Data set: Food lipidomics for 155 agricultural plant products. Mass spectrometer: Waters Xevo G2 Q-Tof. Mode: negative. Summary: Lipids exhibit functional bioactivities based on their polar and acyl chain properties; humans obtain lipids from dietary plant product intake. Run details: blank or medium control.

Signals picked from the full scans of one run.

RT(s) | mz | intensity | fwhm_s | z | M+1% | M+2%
70 | 136.862 | 2.3e2 | 4 | - | - | -
70 | 123.900 | 1.6e2 | 2 | - | - | -
70 | 180.895 | 1.6e2 | 3 | - | - | -
70 | 123.056 | 1.6e2 | 5 | - | - | -
71 | 137.007 | 2.7e2 | 3 | - | - | -
71 | 102.946 | 2.1e2 | 4 | - | - | -
71 | 320.717 | 4.1e2 | 2 | - | - | -
72 | 322.715 | 3.3e2 | 5 | - | - | -
72 | 107.023 | 2.2e2 | 2 | - | - | -
72 | 299.000 | 2.0e2 | 3 | - | - | -
72 | 174.956 | 3.5e2 | 3 | - | - | -
72 | 146.936 | 2.2e2 | 4 | - | - | -
72 | 106.037 | 1.4e2 | 2 | - | - | -
73 | 144.884 | 3.3e2 | 2 | - | - | -
73 | 194.078 | 1.4e2 | 2 | - | - | -
73 | 221.845 | 1.7e2 | 1 | - | - | -
73 | 184.921 | 1.8e2 | 2 | - | - | -
73 | 130.042 | 1.7e2 | 3 | - | - | -
73 | 164.835 | 3.7e2 | 3 | - | - | -
74 | 122.895 | 2.1e2 | 4 | - | - | -
74 | 146.940 | 1.7e2 | 3 | - | - | -
74 | 164.837 | 2.3e2 | 2 | - | - | -
75 | 189.856 | 3.8e2 | 3 | - | - | -
75 | 142.881 | 1.4e2 | 2 | - | - | -
75 | 320.712 | 3.9e2 | 6 | - | - | -
75 | 168.888 | 3.0e2 | 2 | - | - | -
76 | 311.169 | 3.7e2 | 2 | - | - | -
76 | 106.040 | 2.5e2 | 2 | - | - | -
76 | 178.973 | 4.4e2 | 3 | - | - | -
76 | 136.909 | 4.4e2 | 1 | - | - | -
76 | 221.840 | 3.2e2 | 3 | - | - | -
76 | 182.917 | 3.2e2 | 1 | - | - | -
76 | 276.743 | 1.7e2 | 3 | - | - | -
76 | 322.716 | 3.8e2 | 3 | - | - | -
76 | 206.972 | 2.6e2 | 4 | - | - | -
77 | 134.865 | 4.5e2 | 6 | - | - | -
77 | 184.954 | 3.0e2 | 2 | - | - | -
77 | 341.047 | 4.8e2 | 4 | - | - | -
77 | 146.939 | 3.0e2 | 3 | - | - | -
77 | 299.008 | 3.8e2 | 1 | - | - | -
77 | 276.733 | 2.2e2 | 1 | - | - | -
77 | 144.884 | 2.2e2 | 1 | - | - | -
77 | 123.059 | 1.8e2 | 2 | - | - | -
78 | 214.881 | 3.6e2 | 1 | - | - | -
78 | 299.002 | 2.6e2 | 2 | - | - | -
78 | 162.984 | 2.5e2 | 3 | - | - | -
78 | 256.955 | 2.4e2 | 2 | - | - | -
78 | 185.874 | 1.5e2 | 2 | - | - | -
78 | 324.714 | 2.5e2 | 3 | - | - | -
78 | 122.033 | 1.4e2 | 2 | - | - | -
79 | 303.938 | 2.5e2 | 4 | - | - | -
79 | 194.079 | 2.0e2 | 3 | - | - | -
79 | 203.943 | 1.4e2 | 1 | - | - | -
79 | 102.948 | 3.0e2 | 3 | - | - | -
79 | 148.051 | 1.9e2 | 2 | - | - | -
79 | 221.846 | 1.4e2 | 2 | - | - | -
80 | 182.922 | 4.5e2 | 2 | - | - | -
80 | 137.009 | 3.1e2 | 2 | - | - | -
80 | 214.883 | 3.5e2 | 2 | - | - | -
80 | 219.847 | 3.0e2 | 4 | - | - | -
80 | 144.879 | 4.2e2 | 1 | - | - | -
80 | 252.997 | 2.1e2 | 2 | - | - | -
80 | 178.978 | 2.9e2 | 2 | - | - | -
81 | 206.974 | 3.8e2 | 4 | - | - | -
81 | 106.042 | 3.4e2 | 1 | - | - | -
81 | 184.950 | 1.6e2 | 3 | - | - | -
82 | 164.835 | 2.8e2 | 5 | - | - | -
82 | 168.887 | 2.4e2 | 2 | - | - | -
82 | 341.042 | 1.9e2 | 2 | - | - | -
82 | 194.082 | 1.3e2 | 2 | - | - | -
82 | 256.954 | 2.9e2 | 2 | - | - | -
82 | 182.837 | 1.5e2 | 2 | - | - | -
82 | 146.942 | 4.8e2 | 1 | - | - | -
83 | 182.924 | 4.6e2 | 3 | - | - | -
83 | 143.865 | 3.7e2 | 3 | - | - | -
83 | 178.973 | 2.4e2 | 2 | - | - | -
83 | 214.879 | 3.8e2 | 2 | - | - | -
83 | 142.878 | 3.2e2 | 2 | - | - | -
83 | 190.925 | 1.2e2 | 2 | - | - | -
84 | 144.882 | 3.4e2 | 5 | - | - | -
84 | 671.456 | 1.5e2 | 1 | - | - | -
84 | 320.710 | 3.6e2 | 2 | - | - | -
84 | 122.895 | 1.8e2 | 3 | - | - | -
84 | 321.906 | 2.0e2 | 1 | - | - | -
85 | 322.717 | 3.9e2 | 3 | - | - | -
85 | 341.054 | 3.7e2 | 7 | - | - | -
85 | 136.051 | 3.3e2 | 1 | - | - | -
85 | 144.878 | 2.4e2 | 2 | - | - | -
85 | 293.182 | 2.0e2 | 3 | - | - | -
85 | 216.875 | 1.5e2 | 3 | - | - | -
85 | 168.889 | 2.7e2 | 3 | - | - | -
85 | 130.043 | 1.2e2 | 3 | - | - | -
85 | 106.038 | 2.5e2 | 2 | - | - | -
85 | 191.855 | 1.5e2 | 2 | - | - | -
86 | 214.882 | 1.9e2 | 3 | - | - | -
86 | 132.865 | 3.9e2 | 4 | - | - | -
86 | 102.950 | 1.7e2 | 2 | - | - | -
86 | 186.860 | 1.2e2 | 3 | - | - | -
87 | 182.840 | 2.6e2 | 1 | - | - | -
87 | 671.469 | 1.9e2 | 3 | - | - | -
87 | 143.868 | 3.2e2 | 2 | - | - | -
87 | 182.924 | 2.1e2 | 1 | - | - | -
88 | 148.049 | 1.1e2 | 3 | - | - | -
88 | 194.909 | 1.6e2 | 3 | - | - | -
88 | 320.712 | 3.4e2 | 3 | - | - | -
88 | 146.941 | 3.1e2 | 3 | - | - | -
88 | 137.008 | 2.7e2 | 6 | - | - | -
89 | 132.868 | 5.0e2 | 2 | - | - | -
89 | 322.713 | 4.2e2 | 6 | - | - | -
89 | 136.052 | 2.6e2 | 3 | - | - | -
89 | 210.898 | 2.3e2 | 4 | - | - | -
89 | 166.908 | 1.9e2 | 2 | - | - | -
89 | 256.959 | 1.7e2 | 2 | - | - | -
90 | 182.839 | 2.0e2 | 2 | - | - | -
90 | 205.936 | 1.4e2 | 2 | - | - | -
90 | 318.721 | 1.5e2 | 2 | - | - | -
90 | 170.882 | 5.0e2 | 1 | - | - | -
90 | 322.721 | 4.1e2 | 2 | - | - | -
90 | 164.839 | 3.0e2 | 2 | - | - | -
91 | 320.720 | 4.4e2 | 2 | - | - | -
91 | 174.956 | 1.3e2 | 4 | - | - | -
91 | 697.482 | 1.2e2 | 2 | - | - | -
91 | 303.936 | 1.1e2 | 2 | - | - | -
91 | 214.883 | 2.1e2 | 2 | - | - | -
91 | 162.840 | 4.8e2 | 2 | - | - | -
91 | 252.995 | 3.0e2 | 7 | - | - | -
91 | 295.042 | 2.6e2 | 3 | - | - | -
91 | 216.877 | 3.2e2 | 3 | - | - | -
91 | 178.981 | 2.1e2 | 2 | - | - | -
92 | 203.943 | 1.7e2 | 3 | - | - | -
92 | 164.902 | 1.4e2 | 2 | - | - | -
92 | 305.942 | 1.2e2 | 3 | - | - | -
92 | 143.866 | 4.8e2 | 1 | - | - | -
92 | 206.973 | 2.5e2 | 2 | - | - | -
92 | 142.883 | 2.1e2 | 4 | - | - | -
92 | 324.714 | 2.1e2 | 3 | - | - | -
92 | 325.187 | 2.0e2 | 2 | - | - | -
92 | 124.050 | 1.3e2 | 2 | - | - | -
93 | 137.004 | 2.6e2 | 2 | - | - | -
93 | 194.081 | 2.3e2 | 3 | - | - | -
93 | 341.054 | 2.1e2 | 2 | - | - | -
94 | 168.884 | 3.7e2 | 3 | - | - | -
94 | 174.957 | 3.0e2 | 2 | - | - | -
94 | 162.845 | 3.7e2 | 2 | - | - | -
94 | 136.055 | 2.3e2 | 2 | - | - | -
94 | 668.075 | 3.6e2 | 2 | - | - | -
95 | 186.856 | 1.8e2 | 4 | - | - | -
95 | 102.949 | 4.0e2 | 2 | - | - | -
95 | 137.011 | 1.8e2 | 4 | - | - | -
96 | 189.860 | 5.0e2 | 4 | - | - | -
96 | 167.880 | 1.9e2 | 1 | - | - | -
96 | 162.985 | 1.6e2 | 2 | - | - | -
97 | 146.964 | 1.2e2 | 1 | - | - | -
97 | 324.703 | 2.0e2 | 2 | - | - | -
97 | 221.845 | 4.2e2 | 2 | - | - | -
97 | 123.053 | 2.3e2 | 1 | - | - | -
97 | 188.854 | 1.9e2 | 4 | - | - | -
97 | 170.885 | 1.5e2 | 4 | - | - | -
98 | 132.869 | 3.6e2 | 3 | - | - | -
98 | 668.063 | 3.5e2 | 3 | - | - | -
98 | 206.975 | 4.9e2 | 1 | - | - | -
98 | 146.878 | 1.6e2 | 2 | - | - | -
99 | 324.717 | 1.4e2 | 1 | - | - | -
99 | 322.713 | 4.6e2 | 2 | - | - | -
99 | 168.889 | 3.4e2 | 4 | - | - | -
99 | 123.903 | 1.1e2 | 2 | - | - | -
99 | 671.465 | 1.2e2 | 1 | - | - | -
100 | 137.009 | 5.0e2 | 1 | - | - | -
100 | 144.881 | 2.8e2 | 8 | - | - | -
100 | 309.075 | 2.4e2 | 2 | - | - | -
100 | 136.864 | 1.7e2 | 2 | - | - | -
100 | 206.969 | 3.4e2 | 2 | - | - | -
100 | 107.027 | 1.4e2 | 2 | - | - | -
100 | 182.837 | 1.9e2 | 2 | - | - | -
101 | 318.714 | 1.2e2 | 4 | - | - | -
101 | 116.025 | 1.2e2 | 2 | - | - | -
101 | 191.853 | 2.3e2 | 2 | - | - | -
101 | 190.924 | 1.7e2 | 4 | - | - | -
101 | 303.942 | 1.6e2 | 2 | - | - | -
101 | 223.798 | 1.3e2 | 3 | - | - | -
102 | 134.863 | 4.1e2 | 2 | - | - | -
102 | 122.897 | 1.3e2 | 1 | - | - | -
102 | 341.048 | 2.8e2 | 5 | - | - | -
102 | 174.957 | 2.5e2 | 2 | - | - | -
102 | 164.839 | 2.3e2 | 3 | - | - | -
102 | 178.973 | 1.6e2 | 2 | - | - | -
102 | 106.045 | 1.3e2 | 4 | - | - | -
102 | 186.856 | 1.9e2 | 2 | - | - | -
102 | 295.047 | 2.5e2 | 3 | - | - | -
102 | 164.836 | 2.2e2 | 7 | - | - | -
103 | 214.877 | 2.3e2 | 3 | - | - | -
103 | 299.002 | 1.9e2 | 1 | - | - | -
103 | 113.000 | 1.7e2 | 2 | - | - | -
103 | 210.947 | 4.3e2 | 2 | - | - | -
103 | 132.871 | 4.0e2 | 2 | - | - | -
103 | 276.739 | 1.5e2 | 3 | - | - | -
103 | 143.869 | 3.2e2 | 6 | - | - | -
103 | 146.968 | 2.0e2 | 2 | - | - | -
104 | 169.881 | 3.7e2 | 3 | - | - | -
104 | 122.893 | 1.7e2 | 5 | - | - | -
